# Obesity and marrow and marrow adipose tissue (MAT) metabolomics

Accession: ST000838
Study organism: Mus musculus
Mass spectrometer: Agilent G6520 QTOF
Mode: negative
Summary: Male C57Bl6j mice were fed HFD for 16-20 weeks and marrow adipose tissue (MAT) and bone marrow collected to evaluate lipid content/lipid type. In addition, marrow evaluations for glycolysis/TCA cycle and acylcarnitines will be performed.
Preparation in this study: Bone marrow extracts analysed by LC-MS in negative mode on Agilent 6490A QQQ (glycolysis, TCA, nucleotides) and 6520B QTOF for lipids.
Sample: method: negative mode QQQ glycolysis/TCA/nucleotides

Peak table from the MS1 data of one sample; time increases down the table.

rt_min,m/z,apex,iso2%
30.71,249.115,6.0e2,-
30.71,261.057,5.7e2,-
30.71,280.985,4.1e2,-
30.71,371.875,4.0e2,-
30.73,194.907,7.7e2,-
30.73,501.265,7.3e2,-
30.73,345.091,7.0e2,-
30.73,463.275,5.6e2,-
30.73,173.959,5.4e2,-
30.73,445.240,5.0e2,-
30.73,372.870,4.4e2,-
30.73,367.890,3.9e2,-
30.74,470.258,7.6e2,-
30.74,463.267,6.1e2,-
30.74,294.891,5.7e2,-
30.76,290.911,6.5e2,-
30.76,248.045,4.7e2,-
30.76,269.249,4.3e2,-
30.76,505.275,4.0e2,-
30.78,337.904,5.1e2,-
30.78,260.921,3.4e2,-
30.79,513.293,5.0e2,-
30.79,250.981,4.3e2,-
30.79,395.874,3.6e2,-
30.81,442.867,5.8e2,-
30.81,136.892,5.5e2,-
30.81,472.242,5.1e2,-
30.82,412.823,4.6e2,-
30.82,313.908,4.2e2,-
30.84,339.035,8.2e2,-
30.84,314.909,5.8e2,-
30.84,309.102,4.1e2,-
30.84,635.356,3.9e2,-
30.86,502.264,4.4e2,-
30.86,130.994,3.7e2,-
30.87,272.886,7.6e2,-
30.87,199.806,5.9e2,-
30.87,253.022,3.9e2,-
30.87,397.868,3.8e2,-
30.87,407.282,3.1e2,-
30.89,462.270,4.4e2,-
30.89,367.886,3.8e2,-
30.91,501.269,5.7e2,-
30.92,330.923,7.1e2,-
30.92,515.279,6.2e2,-
30.94,488.288,5.8e2,-
30.94,444.242,5.3e2,-
30.94,265.148,4.7e2,-
30.94,403.001,4.3e2,-
30.94,180.991,4.0e2,-
30.94,473.271,3.4e2,-
30.96,335.905,7.1e2,-
30.96,119.033,4.4e2,-
30.97,270.904,5.7e2,-
30.99,249.112,6.4e2,-
30.99,517.268,4.0e2,-
30.99,235.921,4.0e2,-
30.99,727.359,3.3e2,-
31.01,176.045,8.3e2,-
31.01,330.919,5.8e2,-
31.01,330.978,5.5e2,-
31.01,474.840,5.4e2,-
31.02,365.890,7.6e2,-
31.02,293.892,6.5e2,-
31.02,214.916,4.4e2,-
31.02,433.299,3.6e2,-
31.02,282.252,3.3e2,-
31.04,194.906,7.3e2,-
31.04,198.954,6.2e2,-
31.04,173.958,6.0e2,-
31.04,290.912,5.2e2,-
31.04,412.825,3.8e2,-
31.06,348.872,4.5e2,-
31.07,130.993,4.7e2,-
31.07,341.031,4.5e2,-
31.07,372.871,3.2e2,-
31.09,503.273,8.2e2,-
31.09,313.911,3.6e2,-
31.09,329.093,3.3e2,-
31.11,198.959,5.9e2,-
31.11,332.919,4.8e2,-
31.12,444.246,4.8e2,-
31.12,463.278,4.0e2,-
31.14,337.899,5.1e2,-
31.16,489.277,8.4e2,-
31.16,352.859,7.9e2,-
31.16,270.899,6.7e2,-
31.16,199.803,4.4e2,-
31.16,116.069,3.7e2,-
31.17,290.906,6.2e2,-
31.19,335.907,4.6e2,-
31.21,248.046,4.3e2,-
31.21,446.239,3.4e2,-
31.22,335.901,4.2e2,-
31.26,635.359,4.3e2,-
31.27,486.252,4.6e2,-
31.27,211.930,4.5e2,-
31.29,430.837,3.1e2,-
31.31,461.274,8.6e2,-
31.31,311.906,8.4e2,-
31.31,168.991,6.5e2,-
31.31,290.910,6.1e2,-
31.31,380.976,5.7e2,-
31.31,280.985,4.5e2,-
31.31,513.285,4.3e2,-
31.32,330.919,6.7e2,-
31.32,227.202,6.1e2,-
31.32,472.248,5.2e2,-
31.32,330.976,4.0e2,-
31.32,397.868,3.9e2,-
31.32,212.931,3.7e2,-
31.32,505.273,3.6e2,-
31.34,325.184,8.0e2,-
31.34,257.929,5.7e2,-
31.34,119.032,5.0e2,-
31.36,136.891,5.1e2,-
31.36,442.873,4.5e2,-
31.36,490.278,3.7e2,-
31.36,412.827,3.6e2,-
31.36,153.868,3.2e2,-
31.37,265.146,4.0e2,-
31.41,241.220,3.0e2,-
31.42,294.890,5.6e2,-
31.44,293.179,3.6e2,-
31.45,253.218,6.2e2,-
31.45,325.185,5.0e2,-
31.45,335.903,4.9e2,-
31.45,372.867,4.3e2,-
31.45,338.894,4.0e2,-
31.47,194.906,8.1e2,-
31.47,488.275,3.9e2,-
31.49,311.906,7.4e2,-
31.49,249.113,7.2e2,-
31.49,346.882,4.7e2,-
31.49,472.251,4.1e2,-
31.49,130.992,4.0e2,-
31.50,209.935,7.0e2,-
31.50,294.895,4.2e2,-
31.50,313.909,4.1e2,-
31.52,489.282,6.4e2,-
31.52,515.282,5.2e2,-
31.52,329.093,4.4e2,-
31.54,314.907,5.8e2,-
31.54,442.866,5.0e2,-
31.54,380.977,4.7e2,-
31.54,332.918,3.6e2,-
31.55,227.203,5.1e2,-
31.57,330.978,5.3e2,-
31.57,325.189,5.1e2,-
31.57,348.877,5.0e2,-
31.57,402.995,4.5e2,-
31.59,395.866,4.7e2,-
31.60,529.290,6.2e2,-
31.60,199.806,5.5e2,-
31.60,265.149,5.4e2,-
31.62,309.102,4.8e2,-
31.64,488.281,5.2e2,-
31.64,412.822,3.8e2,-
31.67,501.265,7.7e2,-
31.67,164.835,4.5e2,-
31.67,531.289,3.1e2,-
31.69,345.092,5.7e2,-
31.69,534.812,3.8e2,-
31.69,280.984,3.7e2,-
31.70,253.014,4.4e2,-
31.72,112.051,4.0e2,-
31.75,249.115,7.5e2,-
31.75,257.929,5.2e2,-
31.75,486.250,3.9e2,-
31.75,513.287,3.8e2,-
31.75,208.072,3.7e2,-
31.75,356.996,3.3e2,-
31.77,470.258,5.2e2,-
31.77,326.021,4.3e2,-
31.77,316.062,3.4e2,-
31.77,341.034,3.2e2,-
31.79,337.898,5.0e2,-
31.79,130.993,4.2e2,-
31.80,345.094,5.3e2,-
31.82,173.958,6.7e2,-
31.82,198.956,6.5e2,-
31.82,253.218,5.1e2,-
31.82,116.072,5.0e2,-
31.82,282.256,2.9e2,-
31.84,330.922,6.8e2,-
31.84,177.041,3.1e2,-
31.85,270.901,6.3e2,-
31.85,395.866,3.6e2,-
31.87,272.886,8.0e2,-
31.87,174.956,7.6e2,-
31.87,294.892,5.7e2,-
31.87,253.023,4.1e2,-
31.87,259.921,4.0e2,-
31.89,180.989,5.6e2,-
31.89,325.183,5.4e2,-
31.92,489.280,7.9e2,-
31.92,311.907,7.4e2,-
31.92,412.829,3.9e2,-
31.94,311.168,7.1e2,-
31.94,290.908,6.3e2,-
